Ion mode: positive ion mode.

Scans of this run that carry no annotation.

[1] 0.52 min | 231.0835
peak_mz | Intensity
---: | ---:
81.0671 | 52
97.0640 | 49
122.0331 | 54
129.0541 | 52
134.0444 | 79
155.0507 | 64
157.0449 | 52
165.0466 | 54
174.0845 | 52
176.0395 | 79
185.0870 | 84
187.0765 | 57
195.0803 | 81
199.0272 | 77
212.0623 | 54
215.0679 | 91
218.0754 | 67
231.0849 | 1000

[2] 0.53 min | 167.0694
peak_mz | Intensity
---: | ---:
93.0568 | 53
95.0870 | 59
99.0459 | 49
101.0216 | 60
116.0594 | 62
120.0448 | 55
120.0823 | 126
124.0752 | 51
125.0902 | 98
126.0417 | 42
135.0503 | 47
139.0757 | 49
148.0795 | 49
150.0559 | 91
151.0396 | 57
154.0596 | 60
161.9975 | 60
167.0679 | 1000

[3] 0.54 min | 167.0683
peak_mz | Intensity
---: | ---:
81.0688 | 61
84.9600 | 115
87.0377 | 75
107.0870 | 91
110.0919 | 61
111.0791 | 63
117.0391 | 59
120.0792 | 131
123.0762 | 103
128.0204 | 68
134.8978 | 59
135.0415 | 63
139.0732 | 63
144.9847 | 73
149.0728 | 59
151.0746 | 136
155.0428 | 66
167.0676 | 1000

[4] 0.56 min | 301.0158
peak_mz | Intensity
---: | ---:
113.0572 | 72
178.0695 | 72
183.0598 | 96
185.0814 | 475
186.0885 | 689
195.0544 | 78
204.0299 | 104
219.0590 | 105
220.8949 | 70
221.0594 | 1000
222.0560 | 86
223.0569 | 271
260.9520 | 84
299.0179 | 82
299.0711 | 105
299.1347 | 76
299.1600 | 129
301.0134 | 293

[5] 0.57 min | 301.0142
peak_mz | Intensity
---: | ---:
97.0646 | 47
130.0660 | 44
134.0387 | 43
141.0520 | 63
151.0523 | 48
157.0872 | 58
170.0700 | 62
184.0709 | 53
185.0827 | 330
186.0890 | 599
204.0303 | 45
221.0580 | 1000
222.0609 | 121
223.0570 | 174
249.1092 | 43
256.0646 | 50
299.1237 | 49
301.0131 | 115

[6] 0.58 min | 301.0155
peak_mz | Intensity
---: | ---:
170.0724 | 43
184.0692 | 52
185.0804 | 211
186.0889 | 551
204.0351 | 77
221.0569 | 1000
222.0632 | 90
223.0566 | 195
224.0580 | 81
229.0645 | 41
239.1337 | 42
299.1568 | 76

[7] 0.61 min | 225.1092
peak_mz | Intensity
---: | ---:
95.0873 | 36
108.0221 | 61
108.0362 | 80
127.0742 | 39
132.0584 | 42
133.0878 | 39
137.0264 | 47
137.0647 | 71
154.9388 | 83
156.0592 | 44
167.0701 | 47
179.0707 | 42
182.0849 | 58
190.9618 | 59
197.0737 | 39
203.0588 | 37
208.0650 | 39
225.1108 | 1000

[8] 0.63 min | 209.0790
peak_mz | Intensity
---: | ---:
113.0595 | 68
119.0795 | 58
123.0420 | 70
145.0916 | 68
147.0275 | 53
149.0901 | 51
150.1023 | 73
151.0974 | 53
155.0114 | 70
163.1092 | 58
167.1207 | 55
177.0867 | 51
181.0749 | 55
187.0829 | 53
191.0959 | 96
193.0824 | 51
202.1000 | 70
209.0784 | 1000

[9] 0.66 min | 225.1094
peak_mz | Intensity
---: | ---:
84.0375 | 21
99.0360 | 22
113.0620 | 20
125.0511 | 21
127.1066 | 24
137.0321 | 20
148.0425 | 22
159.0640 | 22
173.0325 | 25
185.0686 | 29
188.9859 | 29
195.0677 | 26
203.0080 | 23
203.0517 | 20
208.0991 | 26
209.0823 | 24
215.0825 | 31
225.1086 | 1000

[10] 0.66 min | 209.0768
peak_mz | Intensity
---: | ---:
93.0697 | 73
98.0549 | 62
132.0829 | 62
136.9923 | 59
137.0609 | 96
150.1001 | 54
159.0589 | 54
163.0401 | 59
167.0445 | 45
167.0694 | 124
178.0216 | 45
209.0780 | 1000

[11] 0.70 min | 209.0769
peak_mz | Intensity
---: | ---:
136.0371 | 50
146.0580 | 63
153.0202 | 52
159.0322 | 52
163.0265 | 77
167.0167 | 63
167.0696 | 72
180.8200 | 135
187.0428 | 55
191.0742 | 47
192.0993 | 91
199.0317 | 94
207.0998 | 47
209.0764 | 1000

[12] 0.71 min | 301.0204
peak_mz | Intensity
---: | ---:
131.0031 | 41
157.0810 | 51
173.0089 | 51
185.0820 | 202
186.0887 | 489
187.0904 | 129
204.0251 | 51
205.0375 | 49
221.0574 | 1000
222.0549 | 71
223.0545 | 226
299.1469 | 125
301.0164 | 163

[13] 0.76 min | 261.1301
peak_mz | Intensity
---: | ---:
108.0492 | 96
126.0682 | 64
142.0971 | 61
144.1119 | 58
145.0056 | 96
160.1170 | 67
172.0911 | 84
176.0531 | 72
181.0868 | 70
191.0553 | 90
193.0611 | 90
193.0814 | 70
199.0564 | 81
209.0716 | 99
209.0925 | 70
228.1045 | 104
245.1157 | 61
261.1284 | 1000

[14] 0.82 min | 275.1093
peak_mz | Intensity
---: | ---:
125.0924 | 74
150.0546 | 77
152.0597 | 80
163.0980 | 99
167.0778 | 96
173.0799 | 130
177.0843 | 173
179.0720 | 83
183.0461 | 83
196.1004 | 117
209.0906 | 93
210.0727 | 89
215.0514 | 80
218.0777 | 120
218.9825 | 89
259.1132 | 105
266.0975 | 74
275.1080 | 1000

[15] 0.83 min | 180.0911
peak_mz | Intensity
---: | ---:
127.0508 | 74
143.1047 | 74
144.0608 | 76
158.0593 | 43
162.0521 | 54
162.0756 | 90
168.0715 | 47
171.0855 | 1000
180.0894 | 835

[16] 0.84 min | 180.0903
peak_mz | Intensity
---: | ---:
143.1050 | 62
151.0407 | 45
162.0780 | 126
171.0862 | 1000
180.0898 | 786

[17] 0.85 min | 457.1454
peak_mz | Intensity
---: | ---:
125.0922 | 137
136.9334 | 91
143.1053 | 88
217.0417 | 72
217.0741 | 95
225.1123 | 77
235.0796 | 88
237.0881 | 72
241.1066 | 119
263.0797 | 109
267.1175 | 149
295.1160 | 121
297.0420 | 456
299.0292 | 112
315.0479 | 1000
316.0482 | 81
353.1000 | 98
457.1486 | 114

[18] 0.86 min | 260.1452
peak_mz | Intensity
---: | ---:
143.1034 | 56
155.0376 | 42
171.0859 | 390
180.0907 | 1000
217.0719 | 76

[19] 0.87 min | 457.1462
peak_mz | Intensity
---: | ---:
172.9470 | 78
199.0665 | 107
208.0687 | 74
217.0706 | 112
238.0641 | 89
251.0960 | 85
288.0388 | 81
297.0449 | 409
297.1296 | 112
298.0465 | 128
299.0168 | 74
312.1380 | 81
315.0485 | 1000
316.0402 | 213
317.0522 | 107
329.1287 | 119
437.0919 | 78
455.1213 | 112

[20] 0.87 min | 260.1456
peak_mz | Intensity
---: | ---:
125.0946 | 57
143.1066 | 56
171.0856 | 506
180.0902 | 1000
181.0929 | 57
199.0636 | 81
217.0684 | 54

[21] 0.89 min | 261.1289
peak_mz | Intensity
---: | ---:
143.1061 | 37
162.0778 | 61
171.0841 | 272
180.0907 | 726
182.0865 | 30
199.0604 | 44
217.0718 | 60
235.0854 | 37
261.1307 | 1000

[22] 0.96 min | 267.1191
peak_mz | Intensity
---: | ---:
139.0929 | 120
143.0526 | 78
144.0890 | 87
153.0515 | 68
165.0571 | 184
165.0724 | 181
181.0527 | 117
207.0791 | 155
211.0902 | 74
219.0999 | 74
234.0866 | 74
240.1527 | 78
249.0448 | 84
249.0688 | 71
253.1251 | 91
255.0394 | 94
257.0489 | 84
267.1229 | 1000

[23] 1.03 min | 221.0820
peak_mz | Intensity
---: | ---:
109.0669 | 81
117.0906 | 105
120.0168 | 84
123.0447 | 90
125.0612 | 68
142.0936 | 130
154.0524 | 68
167.1079 | 161
168.0420 | 71
181.0606 | 93
185.0292 | 99
185.1127 | 260
191.0896 | 68
195.0631 | 68
197.0118 | 77
199.0977 | 93
202.0961 | 68
221.0791 | 1000

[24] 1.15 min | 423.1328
peak_mz | Intensity
---: | ---:
123.0427 | 177
139.0379 | 847
147.0417 | 193
161.0562 | 101
165.0527 | 118
183.1039 | 70
195.0616 | 88
205.0774 | 72
223.0933 | 206
225.1096 | 711
239.0818 | 81
240.0886 | 88
241.1020 | 94
264.0881 | 81
267.1241 | 112
291.0855 | 1000
333.1590 | 83
387.1104 | 66

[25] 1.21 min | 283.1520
peak_mz | Intensity
---: | ---:
125.0962 | 70
131.0752 | 110
136.0587 | 91
139.0492 | 73
145.0619 | 82
182.9091 | 76
191.0327 | 79
193.0437 | 73
205.0751 | 79
208.1077 | 82
210.0894 | 70
211.0765 | 104
214.0661 | 85
216.0287 | 76
225.1112 | 91
249.0953 | 70
265.0965 | 110
283.1507 | 1000

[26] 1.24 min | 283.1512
peak_mz | Intensity
---: | ---:
83.0586 | 97
91.0535 | 72
152.0407 | 103
154.0397 | 103
169.0733 | 134
197.0409 | 81
207.0610 | 75
211.0752 | 67
216.0929 | 103
217.0837 | 81
231.0569 | 70
232.0747 | 75
235.0249 | 86
261.0705 | 75
265.1418 | 75
275.0716 | 89
281.0999 | 81
283.1497 | 1000

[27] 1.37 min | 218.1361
peak_mz | Intensity
---: | ---:
99.0430 | 212
155.1059 | 49
165.0902 | 155
183.1004 | 1000
184.1064 | 71
185.1170 | 40
201.1183 | 134

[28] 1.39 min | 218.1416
peak_mz | Intensity
---: | ---:
123.0769 | 67
155.1097 | 101
165.0891 | 95
166.0892 | 45
167.1082 | 40
183.1024 | 1000
198.0590 | 43
201.1143 | 139

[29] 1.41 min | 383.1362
peak_mz | Intensity
---: | ---:
123.0386 | 52
135.0770 | 46
180.0442 | 75
181.0510 | 64
181.0823 | 89
183.0984 | 313
184.1062 | 46
185.1116 | 66
220.0832 | 66
223.0933 | 1000
224.1027 | 125
229.0355 | 48
229.1108 | 91
233.1736 | 50
239.1404 | 60
299.0813 | 54
304.1049 | 54
356.0668 | 46

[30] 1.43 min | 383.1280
peak_mz | Intensity
---: | ---:
181.0821 | 173
183.0950 | 176
185.1255 | 96
197.0799 | 91
199.0969 | 60
206.0535 | 96
208.0815 | 74
223.0933 | 1000
224.1007 | 71
225.0972 | 63
232.0070 | 82
257.0899 | 69
295.0790 | 85
300.0832 | 80
317.0666 | 74
340.9834 | 66
361.2596 | 99
383.1318 | 544

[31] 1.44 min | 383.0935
peak_mz | Intensity
---: | ---:
127.0779 | 124
135.0814 | 83
139.0733 | 93
183.0957 | 417
185.0816 | 90
201.1076 | 86
216.0772 | 103
223.0980 | 1000
224.0931 | 131
224.9755 | 114
225.1115 | 241
243.0529 | 83
267.1314 | 114
275.0768 | 86
308.9425 | 103
364.2151 | 97
381.1901 | 103
383.0925 | 221

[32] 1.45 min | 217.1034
peak_mz | Intensity
---: | ---:
85.0675 | 57
99.0460 | 84
125.0624 | 42
137.1034 | 57
141.0504 | 73
141.0960 | 45
146.0701 | 54
151.0336 | 50
161.0658 | 78
165.0924 | 98
168.9919 | 42
170.0679 | 46
181.1547 | 52
183.1028 | 1000
184.0980 | 133
198.0751 | 52
201.1096 | 85
217.1044 | 305

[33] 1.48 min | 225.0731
peak_mz | Intensity
---: | ---:
109.0641 | 636
139.0781 | 591
141.9581 | 727
145.0959 | 659
153.0158 | 659
154.9999 | 477
161.0932 | 523
177.0595 | 523
179.0626 | 636
201.0816 | 568
202.9898 | 477
205.0576 | 591
207.0618 | 636
207.1109 | 932
207.1407 | 682
218.0988 | 818
223.0930 | 1000
225.0717 | 886

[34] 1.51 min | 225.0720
peak_mz | Intensity
---: | ---:
100.9792 | 284
129.0684 | 242
131.0838 | 295
149.0957 | 337
155.0311 | 253
164.9351 | 232
167.0782 | 390
169.0893 | 295
189.0421 | 242
189.0818 | 305
193.0468 | 232
199.1425 | 400
203.0727 | 368
209.0260 | 253
209.1132 | 400
215.0572 | 221
223.0945 | 621
225.0741 | 1000

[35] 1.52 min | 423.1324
peak_mz | Intensity
---: | ---:
123.0459 | 187
139.0380 | 383
140.0453 | 88
161.0602 | 80
163.0416 | 75
165.0521 | 118
174.0260 | 41
199.0620 | 58
223.0948 | 855
224.0974 | 180
225.1085 | 227
235.0659 | 52
237.0213 | 42
253.0991 | 41
269.1298 | 56
273.0742 | 52
291.0870 | 1000
292.0923 | 116

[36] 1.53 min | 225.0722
peak_mz | Intensity
---: | ---:
85.0687 | 304
119.0880 | 179
121.0605 | 205
121.0991 | 232
127.0742 | 196
141.0904 | 304
154.0201 | 196
162.0252 | 312
167.1058 | 321
169.0478 | 241
182.0500 | 179
182.0942 | 170
197.0144 | 259
203.0323 | 232
209.0712 | 205
215.0560 | 232
223.0916 | 491
225.0713 | 1000

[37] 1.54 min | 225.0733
peak_mz | Intensity
---: | ---:
95.0519 | 463
97.0566 | 363
105.0717 | 288
111.0811 | 325
115.0688 | 400
117.0585 | 538
148.1198 | 300
151.0961 | 425
160.9899 | 413
172.9581 | 337
183.1395 | 313
191.0616 | 313
202.0652 | 575
208.1393 | 425
209.0000 | 350
222.0952 | 313
223.0884 | 588
225.0750 | 1000

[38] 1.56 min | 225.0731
peak_mz | Intensity
---: | ---:
97.0265 | 133
101.0605 | 158
122.0640 | 218
125.0955 | 188
139.0385 | 152
139.1100 | 139
145.0502 | 194
146.0578 | 224
147.0498 | 176
151.0764 | 139
161.0926 | 242
167.1029 | 176
169.0485 | 206
172.9498 | 255
187.0327 | 158
192.0482 | 206
207.0974 | 431
225.0740 | 1000

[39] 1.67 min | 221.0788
peak_mz | Intensity
---: | ---:
122.0788 | 94
128.0667 | 154
135.0433 | 90
137.0585 | 139
162.0976 | 113
167.0667 | 68
168.0258 | 79
173.0981 | 102
176.0342 | 75
177.0227 | 64
185.0815 | 79
189.0568 | 64
203.1260 | 113
204.0957 | 105
210.0637 | 94
221.0798 | 1000

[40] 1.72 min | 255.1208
peak_mz | Intensity
---: | ---:
91.0557 | 84
124.0514 | 72
127.0390 | 78
128.9909 | 72
142.0260 | 61
161.0646 | 64
173.0381 | 103
181.0847 | 72
182.0172 | 67
191.0683 | 72
195.0981 | 70
219.0761 | 72
221.1164 | 92
223.1015 | 72
233.0680 | 84
237.1085 | 64
245.9783 | 95
255.1193 | 1000

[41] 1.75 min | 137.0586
peak_mz | Intensity
---: | ---:
95.0468 | 101
109.0269 | 43
109.1004 | 115
121.0623 | 83
122.0345 | 131
137.0590 | 1000

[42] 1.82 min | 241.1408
peak_mz | Intensity
---: | ---:
95.0853 | 57
99.0427 | 66
99.0779 | 53
102.0915 | 55
107.0550 | 47
107.0907 | 49
113.0618 | 47
134.0788 | 80
135.0790 | 51
143.1072 | 70
163.1119 | 92
199.0709 | 47
201.0411 | 51
212.1066 | 55
223.1326 | 51
225.1160 | 53
230.0642 | 66
241.1409 | 1000

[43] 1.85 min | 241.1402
peak_mz | Intensity
---: | ---:
85.0668 | 73
102.0921 | 70
121.0547 | 114
123.0843 | 76
137.0980 | 79
138.0998 | 67
153.0421 | 111
169.0467 | 79
181.1229 | 155
183.0990 | 76
195.1188 | 73
196.1044 | 70
197.0535 | 82
197.0891 | 76
210.0349 | 96
222.1134 | 73
223.1317 | 120
241.1434 | 1000

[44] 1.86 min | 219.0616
peak_mz | Intensity
---: | ---:
91.0560 | 299
93.0643 | 247
143.0364 | 273
150.0624 | 416
156.1147 | 455
159.1069 | 416
172.0981 | 403
172.9411 | 351
174.0988 | 480
182.0907 | 273
183.1052 | 520
185.0421 | 247
197.0674 | 428
198.0397 | 312
211.0639 | 273
215.0691 | 338
217.1206 | 325
219.0649 | 1000

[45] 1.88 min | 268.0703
peak_mz | Intensity
---: | ---:
95.0865 | 635
112.0888 | 596
134.0950 | 596
135.0472 | 673
147.0760 | 500
149.0581 | 538
151.0726 | 615
158.0612 | 538
163.1094 | 615
173.0874 | 635
188.0878 | 538
191.1062 | 923
209.1220 | 1000
219.1067 | 615
220.1266 | 538
225.0412 | 673
231.1900 | 615
249.0644 | 538

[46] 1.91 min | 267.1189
peak_mz | Intensity
---: | ---:
101.0613 | 82
130.9960 | 75
145.0166 | 62
145.1027 | 77
153.0574 | 64
178.0948 | 70
181.0491 | 70
188.0866 | 72
189.1259 | 77
191.0611 | 88
207.1061 | 93
209.0773 | 64
225.1204 | 72
243.0536 | 90
249.1096 | 67
261.0742 | 108
262.0755 | 70
267.1197 | 1000

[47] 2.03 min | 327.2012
peak_mz | Intensity
---: | ---:
89.0600 | 605
91.0514 | 52
107.0775 | 48
121.0669 | 48
131.0668 | 48
133.0641 | 53
133.0854 | 1000
134.0914 | 80
148.0854 | 55
173.0617 | 68
177.0534 | 55
177.1141 | 160
201.0271 | 55
221.1367 | 87
230.0837 | 50
307.1434 | 107
325.1599 | 428
327.1971 | 640

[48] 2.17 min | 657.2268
peak_mz | Intensity
---: | ---:
156.0115 | 360
269.1347 | 51
271.0311 | 1000
272.0362 | 127
273.0259 | 58

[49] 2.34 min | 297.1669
peak_mz | Intensity
---: | ---:
115.0646 | 33
125.0566 | 30
147.0818 | 31
149.0656 | 27
153.0513 | 26
181.0546 | 48
184.0712 | 37
187.1138 | 53
198.1170 | 27
207.0976 | 31
210.1224 | 25
217.1217 | 31
226.1042 | 24
279.1244 | 30
279.1563 | 76
295.1114 | 48
295.1485 | 81
297.1651 | 1000

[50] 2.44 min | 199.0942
peak_mz | Intensity
---: | ---:
83.0498 | 78
93.0702 | 75
111.0448 | 106
111.0824 | 97
112.0834 | 78
116.9711 | 75
130.0446 | 87
134.1004 | 93
137.0555 | 87
139.0763 | 150
141.0889 | 143
145.0574 | 115
153.0885 | 128
156.1261 | 78
172.0678 | 75
175.0225 | 81
180.0738 | 78
199.0936 | 1000

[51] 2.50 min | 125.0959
peak_mz | Intensity
---: | ---:
79.0371 | 85
79.0531 | 96
81.0654 | 136
82.0824 | 92
83.0515 | 78
83.0831 | 143
84.9606 | 123
97.1004 | 89
107.0946 | 123
125.0943 | 1000

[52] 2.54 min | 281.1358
peak_mz | Intensity
---: | ---:
99.0427 | 53
107.0847 | 37
110.0603 | 32
121.0975 | 41
123.0819 | 42
137.0211 | 25
137.0619 | 35
139.0340 | 55
141.0516 | 33
160.8014 | 28
179.0676 | 54
182.1154 | 25
186.0550 | 25
221.1109 | 31
265.1453 | 31
272.0702 | 27
279.1138 | 50
281.1348 | 1000

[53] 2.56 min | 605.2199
peak_mz | Intensity
---: | ---:
227.0903 | 35
249.1106 | 60
265.1035 | 77
268.1194 | 39
291.1224 | 71
305.1301 | 44
307.1555 | 33
323.1477 | 79
337.1683 | 34
349.1166 | 41
358.1619 | 34
365.1523 | 32
455.2060 | 40
602.2053 | 43
602.7129 | 57
603.2226 | 36
603.2861 | 40
605.2237 | 1000

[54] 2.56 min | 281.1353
peak_mz | Intensity
---: | ---:
107.0498 | 36
123.0443 | 34
139.0349 | 50
165.0231 | 35
167.0830 | 36
167.1084 | 46
171.0451 | 35
183.1005 | 37
205.1223 | 48
209.0677 | 51
209.0865 | 42
219.1324 | 57
225.1168 | 43
238.0886 | 39
247.1334 | 70
265.1425 | 87
279.1163 | 45
281.1363 | 1000

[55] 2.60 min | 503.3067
peak_mz | Intensity
---: | ---:
87.0467 | 67
89.0607 | 676
133.0852 | 1000
145.0847 | 71
175.1069 | 85
177.1114 | 435
178.1127 | 77
221.1399 | 265
265.1018 | 86
265.1407 | 192
265.1634 | 212
307.1527 | 80
309.2010 | 82
323.1386 | 71
327.2044 | 73
353.2183 | 64
459.2809 | 120
503.3097 | 927

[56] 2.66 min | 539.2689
peak_mz | Intensity
---: | ---:
181.0467 | 377
183.1004 | 64
217.0855 | 76
243.1623 | 113
277.1122 | 70
279.1161 | 80
281.1373 | 137
283.1520 | 293
284.1547 | 95
295.1491 | 70
297.1291 | 77
297.1697 | 59
323.1422 | 54
341.1218 | 65
360.1422 | 86
481.2626 | 156
537.2921 | 74
539.2699 | 1000

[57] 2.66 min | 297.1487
peak_mz | Intensity
---: | ---:
99.0462 | 125
147.0816 | 116
177.1288 | 116
194.0697 | 137
195.0794 | 245
195.1587 | 113
199.0718 | 132
211.0728 | 282
219.0987 | 123
223.0754 | 322
233.0953 | 164
237.0890 | 579
239.1019 | 169
251.1323 | 151
261.1312 | 345
279.1389 | 1000
280.1389 | 472
295.1501 | 282

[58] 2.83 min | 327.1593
peak_mz | Intensity
---: | ---:
125.0593 | 128
131.0465 | 182
133.0645 | 339
133.1032 | 114
137.0590 | 1000
137.0939 | 176
145.0612 | 184
163.0738 | 579
175.0753 | 136
183.1069 | 136
263.0998 | 182
291.1979 | 120
295.1348 | 393
296.1373 | 180
307.2012 | 140
325.1638 | 335
325.1990 | 663
327.1629 | 787

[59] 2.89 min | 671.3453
peak_mz | Intensity
---: | ---:
89.0591 | 17
123.0377 | 18
181.0485 | 22
307.1501 | 22
309.1717 | 23
367.1888 | 22
367.2123 | 31
370.2295 | 16
383.2055 | 18
395.2025 | 17
397.1557 | 19
415.1326 | 19
483.1997 | 18
487.2160 | 19
613.3392 | 135
614.3497 | 32
615.3432 | 22
671.3463 | 1000

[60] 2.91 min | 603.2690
peak_mz | Intensity
---: | ---:
167.0688 | 100
173.0589 | 61
181.0460 | 60
205.0860 | 118
217.0879 | 63
227.0603 | 99
235.0963 | 50
245.0687 | 277
263.0788 | 315
265.1065 | 164
307.1522 | 67
401.1576 | 78
415.1632 | 1000
416.1668 | 193

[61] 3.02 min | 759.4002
peak_mz | Intensity
---: | ---:
181.0500 | 83
192.1123 | 49
203.0671 | 37
303.0872 | 38
326.1188 | 36
335.1854 | 36
339.1833 | 39
351.1783 | 46
360.1718 | 40
382.1995 | 40
407.2020 | 47
426.2249 | 41
437.2427 | 36
439.2288 | 46
501.2124 | 64
701.3956 | 155
702.3833 | 37
759.3998 | 1000

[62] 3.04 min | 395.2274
peak_mz | Intensity
---: | ---:
89.0586 | 1000
133.0847 | 743
144.0776 | 281
155.0993 | 529
166.0919 | 602
167.0717 | 131
177.1114 | 877
188.1053 | 281
199.1256 | 128
210.1154 | 187
221.1360 | 163
262.1504 | 179
265.1631 | 152
305.1516 | 136
337.1521 | 142
377.1993 | 217
393.1880 | 393
393.2210 | 495

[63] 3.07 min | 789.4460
peak_mz | Intensity
---: | ---:
209.1177 | 37
335.1462 | 37
351.2172 | 31
365.1932 | 58
383.2032 | 37
407.2018 | 83
409.2170 | 101
423.2216 | 45
447.1970 | 34
449.1812 | 31
452.2268 | 37
461.1628 | 35
463.2134 | 39
480.1866 | 33
499.1910 | 42
503.1108 | 41
785.4918 | 33
789.4495 | 1000

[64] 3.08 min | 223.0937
peak_mz | Intensity
---: | ---:
83.0499 | 58
119.0795 | 53
124.0686 | 49
125.0939 | 53
133.1064 | 53
137.0894 | 55
150.0593 | 55
151.0538 | 51
163.0501 | 78
163.0742 | 68
163.1040 | 51
168.0801 | 72
177.0919 | 55
206.1099 | 51
207.1362 | 214
213.0849 | 57
219.0237 | 58
223.0922 | 1000

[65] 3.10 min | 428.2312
peak_mz | Intensity
---: | ---:
89.0608 | 66
124.0512 | 22
133.0844 | 40
139.0730 | 25
144.0770 | 37
153.0916 | 24
166.0896 | 68
177.1112 | 27
188.1038 | 43
263.0569 | 22
308.1498 | 28
351.1772 | 27
417.2443 | 49
417.7398 | 33
425.2240 | 43
425.7248 | 89
426.2127 | 64
428.2292 | 1000

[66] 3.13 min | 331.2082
peak_mz | Intensity
---: | ---:
95.0511 | 8
129.0534 | 6
143.1203 | 6
147.0802 | 7
173.0826 | 6
173.1217 | 5
189.1291 | 5
209.1191 | 8
211.0888 | 5
219.0983 | 5
250.1640 | 7
279.1952 | 7
292.0936 | 6
293.1632 | 6
295.1825 | 10
311.1457 | 8
329.1938 | 115
331.2089 | 1000

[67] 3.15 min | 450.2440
peak_mz | Intensity
---: | ---:
89.0586 | 66
137.0943 | 32
151.0674 | 45
166.0930 | 39
210.1187 | 30
223.0943 | 36
232.1306 | 30
251.1190 | 38
299.1133 | 35
405.2353 | 30
433.2192 | 32
439.2531 | 88
439.7634 | 50
447.2024 | 32
447.2337 | 72
447.7436 | 158
448.2423 | 41
450.2458 | 1000

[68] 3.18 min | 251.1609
peak_mz | Intensity
---: | ---:
107.0841 | 68
117.0962 | 74
121.0569 | 77
131.0536 | 97
133.0988 | 71
147.9909 | 74
153.0897 | 68
165.0863 | 85
165.1236 | 82
172.0693 | 77
186.1075 | 82
188.1440 | 77
193.0813 | 77
209.0695 | 108
213.0405 | 111
233.1164 | 162
233.1519 | 94
251.1632 | 1000

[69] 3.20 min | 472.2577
peak_mz | Intensity
---: | ---:
89.0593 | 55
133.0837 | 67
144.0742 | 36
161.0620 | 28
166.0895 | 148
188.1014 | 36
205.0847 | 28
210.1196 | 25
215.1096 | 25
232.1267 | 49
361.1536 | 28
451.2699 | 27
461.2640 | 86
469.2466 | 134
469.2802 | 93
469.7518 | 164
470.2468 | 111
472.2578 | 1000

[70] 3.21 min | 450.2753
peak_mz | Intensity
---: | ---:
80.0547 | 208
87.0456 | 89
89.0599 | 1000
102.0663 | 89
111.0723 | 79
124.0802 | 227
133.0853 | 948
146.0932 | 367
155.0988 | 336
164.1053 | 149
173.1136 | 68
177.1123 | 928
199.1248 | 398
221.1360 | 268
241.1286 | 77
243.1477 | 101
435.2721 | 70
450.2724 | 219

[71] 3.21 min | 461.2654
peak_mz | Intensity
---: | ---:
89.0595 | 1000
133.0871 | 890
144.0756 | 439
155.0986 | 140
166.0903 | 727
177.1110 | 485
178.1136 | 135
183.1048 | 189
188.1050 | 627
200.1336 | 120
210.1159 | 260
221.1370 | 436
232.1280 | 176
263.1269 | 133
265.1686 | 122
425.1932 | 148
459.1632 | 161
459.2729 | 151

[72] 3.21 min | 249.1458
peak_mz | Intensity
---: | ---:
81.0329 | 20
98.9766 | 20
119.0859 | 25
142.0898 | 26
143.0477 | 28
143.1070 | 25
145.0909 | 29
149.0579 | 23
160.0646 | 28
162.0535 | 23
164.0436 | 29
169.0768 | 34
170.0614 | 30
187.1505 | 23
189.1389 | 31
213.1289 | 25
245.0647 | 22
249.1453 | 1000

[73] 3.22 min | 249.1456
peak_mz | Intensity
---: | ---:
111.0790 | 28
121.1030 | 24
124.0512 | 22
125.0958 | 25
135.1186 | 25
150.0977 | 21
163.0328 | 31
172.0608 | 26
190.0627 | 22
190.1350 | 25
193.0616 | 22
201.0434 | 29
202.0869 | 23
209.1134 | 26
211.0661 | 22
225.0412 | 22
240.0905 | 57
249.1451 | 1000

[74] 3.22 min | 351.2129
peak_mz | Intensity
---: | ---:
83.0471 | 27
85.0664 | 27
155.0650 | 31
155.0843 | 27
163.1128 | 41
167.0709 | 33
183.0785 | 30
233.1118 | 28
235.0945 | 214
251.1285 | 25
277.1024 | 66
293.1321 | 40
325.0186 | 25
333.2055 | 115
335.1930 | 24
349.1674 | 104
349.1891 | 107
351.2129 | 1000
